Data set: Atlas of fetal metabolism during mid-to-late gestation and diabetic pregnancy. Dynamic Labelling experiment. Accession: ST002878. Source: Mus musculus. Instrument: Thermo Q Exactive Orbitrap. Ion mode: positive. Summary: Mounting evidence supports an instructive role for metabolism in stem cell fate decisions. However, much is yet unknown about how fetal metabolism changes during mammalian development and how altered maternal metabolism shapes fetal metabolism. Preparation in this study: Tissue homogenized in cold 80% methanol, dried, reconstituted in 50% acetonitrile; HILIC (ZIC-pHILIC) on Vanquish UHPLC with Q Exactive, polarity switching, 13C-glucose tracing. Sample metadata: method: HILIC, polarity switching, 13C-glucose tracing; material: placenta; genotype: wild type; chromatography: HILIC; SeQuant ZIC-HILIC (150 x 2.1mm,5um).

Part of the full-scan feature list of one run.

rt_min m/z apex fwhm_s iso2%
5.73 245.1059 1.7e4 16 -
5.73 114.1190 1.6e4 26 -
5.73 98.0968 1.6e4 50 -
5.73 498.2790 1.4e4 13 -
5.73 98.0603 1.4e4 20 -
5.73 123.0804 1.4e4 47 -
5.73 129.0657 1.0e4 33 -
5.73 125.0961 1.0e4 47 -
5.73 115.0756 9.9e3 27 -
5.73 255.0902 9.8e3 47 -
5.73 433.3294 9.0e3 50 -
5.73 110.0966 7.2e3 47 -
5.73 123.1169 7.0e3 47 -
5.78 154.0261 7.5e4 16 -
5.78 114.8928 6.5e4 13 -
5.78 306.0798 5.8e4 16 -
5.78 173.0205 3.2e4 16 -
5.78 98.9191 3.1e4 16 -
5.78 194.0474 2.5e4 13 -
5.78 215.0939 2.5e4 50 -
5.78 245.1236 2.0e4 16 -
5.78 156.0764 1.6e4 47 -
5.78 74.0606 1.4e4 53 -
5.78 217.1176 1.3e4 20 -
5.78 226.1798 5.7e3 43 -
5.83 282.1188 7.0e4 16 -
5.83 276.1432 4.8e4 16 -
5.83 128.0705 2.9e4 13 -
5.83 116.0800 2.2e4 16 -
5.83 176.0081 1.8e4 16 -
5.83 286.1386 1.5e4 13 -
5.83 295.9981 1.4e4 50 -
5.89 152.0704 7.4e4 16 -
5.89 127.0501 2.8e4 13 -
5.89 279.0924 2.0e4 53 -
5.89 106.0865 1.4e4 50 -
5.94 112.0758 6.3e4 10 -
5.94 252.0479 4.9e4 53 -
5.94 251.0536 4.4e4 53 -
6.15 85.0278 7.4e4 27 -
6.19 83.0470 7.3e4 27 -
6.39 160.9668 7.5e4 12 -
6.39 229.1178 6.9e4 16 -
6.39 136.0213 5.2e4 624 -
6.44 282.2782 7.9e4 46 -
6.44 192.1225 7.6e4 13 -
6.44 421.1720 4.3e4 38 -
6.44 232.0399 3.9e4 13 -
6.44 148.0965 3.6e4 9 -
6.44 259.8975 3.3e4 9 -
6.50 95.0858 6.8e4 97 -
6.50 95.0607 6.4e4 43 -
6.50 90.0917 5.8e4 461 -
6.50 234.9624 5.5e4 10 -
6.50 170.0572 5.2e4 13 -
6.50 83.0608 4.3e4 28 -
6.50 144.9819 4.2e4 35 -
6.50 178.1222 3.4e4 35 -
6.50 192.0499 3.1e4 13 -
6.50 178.0585 3.0e4 13 -
6.50 212.0827 2.6e4 26 -
6.50 111.0685 2.5e4 13 -
6.50 112.1078 2.4e4 10 -
6.50 280.2626 1.5e4 29 -
6.50 146.0809 1.5e4 13 -
6.50 125.1073 1.4e4 35 -
6.50 195.1224 1.3e4 35 -
6.50 265.0716 1.1e4 23 -
6.55 199.1801 2.4e4 35 -
6.55 810.1299 2.1e4 19 -
6.55 166.0860 1.2e4 25 -
6.55 82.0524 1.1e4 13 -
6.61 236.9765 4.6e4 13 -
6.61 290.9062 3.8e4 13 -
6.61 249.0364 2.7e4 19 -
6.61 254.9484 2.1e4 13 -
6.61 222.0967 8.5e3 13 -
6.61 123.0803 8.2e3 25 -
6.66 282.8388 3.7e4 98 -
6.66 128.9535 3.5e4 13 -
6.66 205.1261 2.0e4 22 -
6.66 138.0548 1.9e4 29 -
6.66 116.1070 1.9e4 32 -
6.66 146.9253 1.8e4 22 -
6.66 144.0652 1.6e4 25 -
6.66 199.1689 1.3e4 31 -
6.66 89.0601 9.7e3 25 -
6.66 112.0759 9.3e3 13 -
6.66 111.0442 9.1e3 13 -
6.66 130.1226 8.4e3 25 -
6.71 445.9625 5.6e4 13 -
6.71 112.8958 5.4e4 31 -
6.71 272.9764 4.1e4 13 -
6.71 426.0459 3.8e4 16 -
6.71 97.0277 3.7e4 13 -
6.71 155.0425 3.3e4 13 -
6.71 463.9343 3.2e4 13 -
6.71 174.1121 2.6e4 13 -
6.71 499.8919 2.4e4 16 -
6.71 223.0807 1.9e4 19 -
